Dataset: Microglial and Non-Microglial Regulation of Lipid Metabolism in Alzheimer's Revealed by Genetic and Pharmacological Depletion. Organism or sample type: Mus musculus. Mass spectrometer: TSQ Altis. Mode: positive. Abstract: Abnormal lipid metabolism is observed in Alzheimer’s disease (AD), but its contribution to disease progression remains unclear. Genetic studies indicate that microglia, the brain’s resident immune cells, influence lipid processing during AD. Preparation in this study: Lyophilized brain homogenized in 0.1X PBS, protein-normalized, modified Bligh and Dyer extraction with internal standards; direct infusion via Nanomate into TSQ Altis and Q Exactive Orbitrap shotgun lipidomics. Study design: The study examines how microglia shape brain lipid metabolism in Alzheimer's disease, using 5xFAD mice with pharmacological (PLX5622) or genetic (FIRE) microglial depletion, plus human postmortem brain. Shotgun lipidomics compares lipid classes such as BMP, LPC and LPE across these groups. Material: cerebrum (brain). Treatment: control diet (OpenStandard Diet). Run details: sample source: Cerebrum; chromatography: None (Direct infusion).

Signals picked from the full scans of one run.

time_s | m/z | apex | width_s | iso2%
308 | 947.7 | 5.2e4 | 7 | -
309 | 957.0 | 1.3e5 | 5 | -
309 | 989.6 | 1.3e5 | 8 | -
309 | 992.7 | 1.3e5 | 3 | -
309 | 918.8 | 8.4e4 | 259 | -
309 | 974.3 | 7.2e4 | 14 | -
309 | 721.1 | 7.1e4 | 6 | -
309 | 916.1 | 6.8e4 | 6 | -
309 | 937.5 | 1.3e5 | 6 | -
309 | 890.2 | 1.3e5 | 6 | -
309 | 836.9 | 9.5e4 | 4 | -
309 | 893.3 | 8.7e4 | 6 | -
309 | 990.1 | 8.0e4 | 14 | -
309 | 621.9 | 3.9e4 | 6 | -
310 | 945.8 | 7.7e4 | 12 | -
310 | 949.6 | 6.7e4 | 7 | -
310 | 656.8 | 6.7e4 | 8 | -
310 | 978.0 | 6.2e4 | 3 | -
310 | 946.5 | 6.2e4 | 5 | -
311 | 614.0 | 1.2e5 | 5 | -
311 | 905.7 | 1.1e5 | 9 | -
311 | 903.9 | 1.1e5 | 3 | -
311 | 617.7 | 1.1e5 | 4 | -
311 | 857.3 | 9.2e4 | 2 | -
311 | 668.4 | 9.0e4 | 3 | -
311 | 933.0 | 9.0e4 | 13 | -
311 | 616.1 | 8.6e4 | 5 | -
311 | 901.2 | 8.2e4 | 21 | -
311 | 903.0 | 7.9e4 | 14 | -
311 | 959.1 | 7.8e4 | 18 | -
311 | 829.2 | 7.7e4 | 8 | -
311 | 602.7 | 5.5e4 | 11 | -
311 | 905.2 | 5.4e4 | 5 | -
311 | 686.1 | 4.7e4 | 5 | -
312 | 874.7 | 1.3e5 | 8 | -
312 | 712.6 | 1.2e5 | 8 | -
312 | 825.1 | 1.1e5 | 10 | -
312 | 676.2 | 9.9e4 | 4 | -
312 | 678.6 | 9.6e4 | 4 | -
312 | 636.1 | 7.0e4 | 11 | -
312 | 952.8 | 6.8e4 | 14 | -
312 | 676.8 | 6.3e4 | 6 | -
312 | 986.5 | 6.1e4 | 14 | -
312 | 870.9 | 6.1e4 | 9 | -
313 | 897.5 | 1.3e5 | 6 | -
313 | 989.3 | 1.3e5 | 6 | -
313 | 606.8 | 1.2e5 | 2 | -
313 | 678.1 | 9.2e4 | 10 | -
313 | 960.6 | 7.0e4 | 10 | -
313 | 941.5 | 6.3e4 | 6 | -
313 | 650.9 | 5.3e4 | 14 | -
313 | 882.2 | 4.6e4 | 6 | -
313 | 724.9 | 9.4e4 | 6 | -
313 | 956.3 | 9.3e4 | 10 | -
313 | 835.2 | 3.5e4 | 8 | -
314 | 703.1 | 1.3e5 | 5 | -
314 | 971.7 | 1.2e5 | 7 | -
314 | 662.9 | 1.2e5 | 9 | -
314 | 674.1 | 1.1e5 | 6 | -
314 | 854.8 | 1.1e5 | 5 | -
314 | 894.7 | 1.0e5 | 3 | -
314 | 864.3 | 8.6e4 | 10 | -
314 | 975.1 | 6.6e4 | 4 | -
314 | 931.1 | 6.4e4 | 12 | -
314 | 999.1 | 6.2e4 | 14 | -
314 | 928.1 | 5.2e4 | 9 | -
315 | 987.7 | 1.3e5 | 5 | -
315 | 661.1 | 9.8e4 | 4 | -
315 | 939.5 | 9.3e4 | 28 | -
315 | 992.5 | 7.9e4 | 5 | -
315 | 662.0 | 7.9e4 | 10 | -
315 | 705.9 | 7.9e4 | 6 | -
315 | 995.0 | 7.8e4 | 5 | -
315 | 987.0 | 7.2e4 | 16 | -
315 | 944.4 | 5.8e4 | 7 | -
315 | 614.8 | 5.2e4 | 8 | -
315 | 907.3 | 4.6e4 | 6 | -
316 | 691.2 | 1.3e5 | 6 | -
316 | 636.9 | 1.2e5 | 21 | -
316 | 915.8 | 1.2e5 | 5 | -
316 | 961.7 | 7.7e4 | 10 | -
316 | 924.9 | 4.7e4 | 17 | -
316 | 999.5 | 4.5e4 | 4 | -
317 | 854.4 | 1.3e5 | 5 | -
317 | 935.7 | 1.1e5 | 11 | -
317 | 826.8 | 1.0e5 | 3 | -
317 | 628.6 | 9.4e4 | 11 | -
317 | 627.8 | 8.2e4 | 7 | -
317 | 937.7 | 8.0e4 | 25 | -
317 | 885.4 | 7.9e4 | 7 | -
317 | 744.7 | 7.8e4 | 3 | -
317 | 978.4 | 7.6e4 | 11 | -
317 | 621.7 | 5.4e4 | 5 | -
317 | 934.3 | 1.3e5 | 8 | -
317 | 608.3 | 1.1e5 | 5 | -
317 | 820.0 | 1.1e5 | 6 | -
317 | 878.3 | 1.0e5 | 6 | -
317 | 677.1 | 8.6e4 | 3 | -
318 | 873.2 | 1.3e5 | 11 | -
318 | 665.4 | 1.2e5 | 9 | -
318 | 711.5 | 1.2e5 | 15 | -
318 | 614.4 | 1.2e5 | 12 | -
318 | 879.3 | 1.2e5 | 5 | -
318 | 953.6 | 1.1e5 | 6 | -
318 | 947.8 | 7.1e4 | 6 | -
318 | 726.7 | 6.3e4 | 6 | -
319 | 886.8 | 1.3e5 | 4 | -
319 | 958.1 | 1.2e5 | 12 | -
319 | 962.8 | 1.1e5 | 5 | -
319 | 836.4 | 1.1e5 | 6 | -
319 | 959.7 | 1.0e5 | 6 | -
319 | 720.4 | 9.5e4 | 5 | -
319 | 961.1 | 8.4e4 | 10 | -
320 | 981.9 | 9.5e4 | 4 | -
320 | 719.9 | 9.3e4 | 6 | -
320 | 918.5 | 9.0e4 | 3 | -
320 | 671.1 | 8.1e4 | 10 | -
320 | 989.6 | 8.0e4 | 18 | -
320 | 620.0 | 7.2e4 | 6 | -
320 | 635.0 | 6.6e4 | 8 | -
320 | 863.8 | 6.6e4 | 7 | -
320 | 684.2 | 5.4e4 | 14 | -
320 | 910.0 | 5.1e4 | 14 | -
321 | 859.1 | 1.2e5 | 4 | -
321 | 904.4 | 1.1e5 | 5 | -
321 | 937.2 | 1.1e5 | 10 | -
321 | 858.2 | 1.1e5 | 15 | -
321 | 968.2 | 1.0e5 | 6 | -
321 | 966.8 | 8.8e4 | 7 | -
321 | 855.7 | 1.3e5 | 5 | -
321 | 823.0 | 1.1e5 | 5 | -
321 | 732.7 | 7.0e4 | 6 | -
321 | 666.0 | 5.9e4 | 6 | -
322 | 891.6 | 1.2e5 | 6 | -
322 | 922.0 | 9.8e4 | 19 | -
322 | 940.3 | 8.5e4 | 6 | -
322 | 730.2 | 8.3e4 | 6 | -
322 | 927.7 | 4.5e4 | 7 | -
323 | 638.4 | 1.2e5 | 5 | -
323 | 940.8 | 1.1e5 | 4 | -
323 | 993.3 | 4.7e4 | 9 | -
323 | 988.2 | 4.2e4 | 14 | -
324 | 830.1 | 1.3e5 | 4 | -
324 | 998.3 | 1.1e5 | 3 | -
324 | 671.5 | 9.9e4 | 21 | -
324 | 622.3 | 8.0e4 | 6 | -
324 | 631.0 | 6.8e4 | 10 | -
325 | 920.6 | 1.0e5 | 5 | -
325 | 922.6 | 8.8e4 | 16 | -
325 | 687.7 | 7.5e4 | 6 | -
325 | 700.8 | 6.5e4 | 4 | -
325 | 931.5 | 6.1e4 | 10 | -
325 | 962.6 | 5.3e4 | 5 | -
325 | 914.3 | 1.1e5 | 7 | -
325 | 936.3 | 9.1e4 | 20 | -
325 | 976.0 | 7.8e4 | 10 | -
325 | 862.2 | 7.3e4 | 14 | -
326 | 949.6 | 1.3e5 | 3 | -
326 | 721.4 | 1.2e5 | 13 | -
326 | 951.2 | 1.1e5 | 10 | -
326 | 879.7 | 9.8e4 | 11 | -
326 | 894.5 | 9.1e4 | 4 | -
326 | 955.0 | 8.5e4 | 4 | -
326 | 896.3 | 8.4e4 | 7 | -
326 | 976.9 | 7.8e4 | 10 | -
326 | 907.2 | 7.7e4 | 11 | -
326 | 728.1 | 4.4e4 | 15 | -
327 | 812.0 | 1.2e5 | 8 | -
327 | 902.0 | 1.2e5 | 7 | -
327 | 901.0 | 9.6e4 | 2 | -
327 | 656.2 | 8.5e4 | 12 | -
327 | 973.0 | 7.6e4 | 6 | -
327 | 929.3 | 7.4e4 | 12 | -
328 | 908.6 | 1.1e5 | 11 | -
328 | 736.3 | 1.1e5 | 8 | -
328 | 687.4 | 1.1e5 | 6 | -
328 | 970.6 | 1.0e5 | 9 | -
328 | 616.2 | 9.5e4 | 14 | -
328 | 973.9 | 8.4e4 | 20 | -
328 | 643.9 | 8.2e4 | 3 | -
328 | 928.3 | 7.4e4 | 6 | -
328 | 959.4 | 6.9e4 | 5 | -
329 | 994.7 | 1.3e5 | 3 | -
329 | 663.3 | 1.2e5 | 6 | -
329 | 998.8 | 1.2e5 | 7 | -
329 | 945.3 | 1.1e5 | 5 | -
329 | 995.3 | 1.1e5 | 5 | -
329 | 669.9 | 1.0e5 | 5 | -
329 | 944.5 | 9.3e4 | 23 | -
329 | 906.3 | 8.1e4 | 7 | -
329 | 993.8 | 7.9e4 | 17 | -
329 | 668.3 | 7.0e4 | 8 | -
329 | 992.9 | 7.0e4 | 15 | -
329 | 857.6 | 1.3e5 | 17 | -
329 | 744.9 | 1.2e5 | 5 | -
329 | 664.2 | 1.2e5 | 5 | -
329 | 600.4 | 1.1e5 | 5 | -
329 | 636.2 | 1.0e5 | 3 | -
329 | 945.9 | 1.0e5 | 4 | -
329 | 947.5 | 9.2e4 | 12 | -
329 | 638.7 | 7.8e4 | 6 | -
329 | 967.6 | 6.7e4 | 25 | -
329 | 867.2 | 6.6e4 | 10 | -
329 | 965.5 | 6.6e4 | 12 | -
329 | 980.2 | 6.0e4 | 10 | -
329 | 719.1 | 5.9e4 | 15 | -
329 | 979.3 | 5.1e4 | 11 | -
330 | 824.9 | 1.3e5 | 11 | -
330 | 751.0 | 1.2e5 | 6 | -
330 | 665.0 | 1.0e5 | 26 | -
330 | 954.6 | 1.0e5 | 10 | -
330 | 688.7 | 9.5e4 | 10 | -
330 | 620.8 | 9.1e4 | 6 | -
330 | 619.0 | 8.9e4 | 11 | -
330 | 957.5 | 8.0e4 | 19 | -
330 | 898.4 | 7.5e4 | 10 | -
330 | 962.9 | 3.3e4 | 4 | -
331 | 630.5 | 1.3e5 | 6 | -
331 | 924.6 | 1.1e5 | 3 | -
331 | 623.7 | 1.1e5 | 5 | -
331 | 929.8 | 1.0e5 | 6 | -
331 | 624.3 | 1.0e5 | 6 | -
331 | 927.3 | 8.8e4 | 18 | -
331 | 672.8 | 8.6e4 | 16 | -
331 | 673.8 | 7.6e4 | 4 | -
331 | 653.7 | 7.1e4 | 8 | -
331 | 885.5 | 6.3e4 | 5 | -
331 | 881.0 | 5.7e4 | 9 | -
332 | 732.6 | 7.3e4 | 7 | -
333 | 716.3 | 1.1e5 | 8 | -
333 | 950.2 | 8.8e4 | 4 | -
333 | 871.2 | 7.4e4 | 10 | -
333 | 951.5 | 1.1e5 | 12 | -
333 | 910.5 | 1.1e5 | 4 | -
333 | 955.9 | 8.7e4 | 6 | -
333 | 729.1 | 7.7e4 | 16 | -
333 | 900.9 | 7.3e4 | 7 | -
333 | 861.3 | 6.4e4 | 20 | -
333 | 890.5 | 5.0e4 | 5 | -
333 | 965.1 | 4.6e4 | 5 | -
333 | 686.8 | 4.0e4 | 6 | -
334 | 642.4 | 1.3e5 | 3 | -
334 | 678.0 | 1.3e5 | 9 | -
334 | 893.3 | 1.2e5 | 15 | -
334 | 726.3 | 1.1e5 | 10 | -
334 | 865.1 | 9.3e4 | 6 | -
334 | 984.3 | 8.9e4 | 10 | -
334 | 708.1 | 8.7e4 | 8 | -
334 | 986.2 | 7.2e4 | 10 | -
334 | 958.2 | 6.4e4 | 17 | -
334 | 926.4 | 6.1e4 | 12 | -
334 | 859.8 | 5.8e4 | 7 | -
334 | 965.8 | 5.4e4 | 14 | -
335 | 903.5 | 1.2e5 | 3 | -
335 | 704.5 | 1.1e5 | 6 | -
335 | 705.8 | 1.1e5 | 10 | -
335 | 918.4 | 7.9e4 | 6 | -
335 | 634.2 | 7.0e4 | 4 | -
335 | 702.2 | 6.0e4 | 6 | -
335 | 917.1 | 5.8e4 | 7 | -
335 | 857.2 | 5.7e4 | 12 | -
335 | 641.6 | 5.4e4 | 6 | -
336 | 870.6 | 1.3e5 | 3 | -
336 | 969.1 | 9.0e4 | 8 | -
336 | 606.1 | 7.8e4 | 6 | -
336 | 608.4 | 7.5e4 | 13 | -
336 | 862.9 | 5.9e4 | 6 | -
336 | 998.5 | 5.1e4 | 10 | -
337 | 776.9 | 1.2e5 | 5 | -
337 | 660.6 | 1.2e5 | 6 | -
337 | 937.4 | 1.1e5 | 6 | -
337 | 674.9 | 9.7e4 | 5 | -
337 | 662.7 | 9.3e4 | 13 | -
337 | 935.2 | 8.9e4 | 6 | -
337 | 675.9 | 7.9e4 | 17 | -
337 | 933.5 | 1.3e5 | 9 | -
337 | 686.4 | 1.0e5 | 4 | -
337 | 980.6 | 1.0e5 | 13 | -
337 | 930.8 | 9.9e4 | 5 | -
337 | 649.0 | 8.8e4 | 7 | -
337 | 959.6 | 7.9e4 | 8 | -
337 | 931.3 | 7.5e4 | 6 | -
337 | 615.2 | 7.5e4 | 8 | -
337 | 920.6 | 6.9e4 | 13 | -
337 | 910.9 | 6.8e4 | 30 | -
337 | 985.7 | 6.5e4 | 12 | -
338 | 932.6 | 1.1e5 | 5 | -
338 | 714.9 | 1.1e5 | 9 | -
338 | 889.4 | 1.0e5 | 7 | -
338 | 882.1 | 9.7e4 | 5 | -
338 | 650.7 | 9.6e4 | 6 | -
338 | 975.6 | 9.1e4 | 6 | -
338 | 885.3 | 9.0e4 | 4 | -
338 | 963.1 | 5.6e4 | 10 | -
338 | 618.1 | 5.1e4 | 6 | -
339 | 838.3 | 1.2e5 | 7 | -
339 | 880.2 | 1.2e5 | 8 | -
339 | 879.4 | 1.1e5 | 9 | -
339 | 821.1 | 1.1e5 | 14 | -
339 | 854.2 | 9.3e4 | 10 | -
339 | 914.1 | 8.3e4 | 6 | -
339 | 719.1 | 6.0e4 | 5 | -
340 | 870.8 | 1.1e5 | 13 | -
340 | 872.6 | 1.1e5 | 18 | -
340 | 605.0 | 1.0e5 | 10 | -
340 | 870.2 | 8.9e4 | 6 | -
340 | 875.0 | 8.4e4 | 3 | -
340 | 922.3 | 7.4e4 | 8 | -
340 | 955.5 | 6.3e4 | 7 | -
340 | 921.1 | 5.5e4 | 19 | -
341 | 829.8 | 1.1e5 | 12 | -
341 | 733.9 | 9.0e4 | 9 | -
341 | 667.1 | 8.9e4 | 5 | -
341 | 988.4 | 8.9e4 | 9 | -
341 | 990.1 | 8.8e4 | 11 | -
341 | 625.9 | 8.2e4 | 6 | -
341 | 956.7 | 6.9e4 | 16 | -
341 | 607.0 | 5.7e4 | 21 | -
341 | 926.0 | 5.2e4 | 14 | -
341 | 856.8 | 8.2e4 | 10 | -
341 | 642.2 | 8.0e4 | 6 | -
341 | 686.7 | 6.5e4 | 14 | -
341 | 664.7 | 5.9e4 | 6 | -
342 | 630.2 | 1.1e5 | 9 | -
342 | 622.5 | 9.9e4 | 5 | -
342 | 915.5 | 9.8e4 | 11 | -
342 | 864.2 | 9.6e4 | 4 | -
343 | 634.5 | 1.2e5 | 9 | -
343 | 665.5 | 1.1e5 | 3 | -
343 | 956.2 | 9.9e4 | 3 | -
343 | 638.1 | 9.5e4 | 10 | -
343 | 944.9 | 8.0e4 | 6 | -
343 | 718.2 | 7.7e4 | 18 | -
343 | 961.3 | 7.5e4 | 5 | -
343 | 958.7 | 6.4e4 | 18 | -
343 | 994.4 | 6.0e4 | 13 | -
344 | 623.0 | 1.1e5 | 6 | -
344 | 855.3 | 8.3e4 | 8 | -
344 | 989.5 | 8.1e4 | 18 | -
345 | 703.1 | 1.2e5 | 8 | -
345 | 707.3 | 1.2e5 | 4 | -
345 | 901.8 | 1.1e5 | 9 | -
345 | 904.3 | 1.0e5 | 18 | -
345 | 628.2 | 9.3e4 | 4 | -
345 | 895.3 | 8.5e4 | 5 | -
345 | 862.1 | 8.5e4 | 16 | -
345 | 751.0 | 8.1e4 | 7 | -
345 | 907.1 | 7.4e4 | 22 | -
345 | 974.7 | 7.1e4 | 11 | -
345 | 977.5 | 5.8e4 | 7 | -
345 | 986.2 | 5.4e4 | 18 | -
345 | 668.5 | 1.1e5 | 18 | -
345 | 636.2 | 7.7e4 | 9 | -
345 | 908.1 | 7.2e4 | 38 | -
345 | 954.2 | 6.0e4 | 11 | -
345 | 685.9 | 5.9e4 | 5 | -
345 | 639.8 | 4.8e4 | 6 | -
346 | 971.0 | 1.2e5 | 4 | -
346 | 969.6 | 1.2e5 | 11 | -
346 | 928.1 | 1.1e5 | 8 | -
346 | 625.1 | 1.1e5 | 7 | -
346 | 863.0 | 9.9e4 | 6 | -
346 | 929.4 | 9.7e4 | 2 | -
346 | 879.7 | 9.7e4 | 12 | -
346 | 737.1 | 9.4e4 | 12 | -
346 | 658.0 | 8.5e4 | 7 | -
346 | 968.1 | 7.1e4 | 7 | -
346 | 972.3 | 6.2e4 | 13 | -
347 | 627.0 | 1.3e5 | 9 | -
347 | 733.4 | 1.3e5 | 10 | -
347 | 985.3 | 1.2e5 | 5 | -
347 | 865.5 | 1.2e5 | 7 | -
347 | 884.5 | 1.2e5 | 10 | -
347 | 866.2 | 7.0e4 | 6 | -
347 | 852.9 | 6.8e4 | 6 | -
347 | 616.3 | 6.4e4 | 11 | -
347 | 909.9 | 6.1e4 | 14 | -
347 | 612.7 | 5.9e4 | 6 | -
347 | 685.1 | 4.9e4 | 5 | -
348 | 940.7 | 1.2e5 | 10 | -
348 | 914.5 | 1.1e5 | 8 | -
348 | 947.1 | 9.0e4 | 8 | -
348 | 655.7 | 8.8e4 | 14 | -
348 | 615.9 | 7.2e4 | 10 | -
348 | 976.6 | 6.3e4 | 17 | -
348 | 920.2 | 5.5e4 | 13 | -
349 | 868.5 | 1.3e5 | 6 | -
349 | 725.7 | 1.2e5 | 10 | -
349 | 999.2 | 9.8e4 | 11 | -
349 | 931.5 | 9.0e4 | 6 | -
349 | 926.9 | 8.6e4 | 28 | -
349 | 995.9 | 8.3e4 | 15 | -
349 | 996.4 | 7.4e4 | 7 | -
349 | 994.8 | 7.2e4 | 17 | -
349 | 666.0 | 6.6e4 | 13 | -
349 | 922.8 | 6.4e4 | 9 | -
349 | 603.2 | 1.3e5 | 7 | -
349 | 673.2 | 1.2e5 | 10 | -
349 | 668.2 | 1.2e5 | 12 | -
349 | 889.7 | 1.0e5 | 14 | -
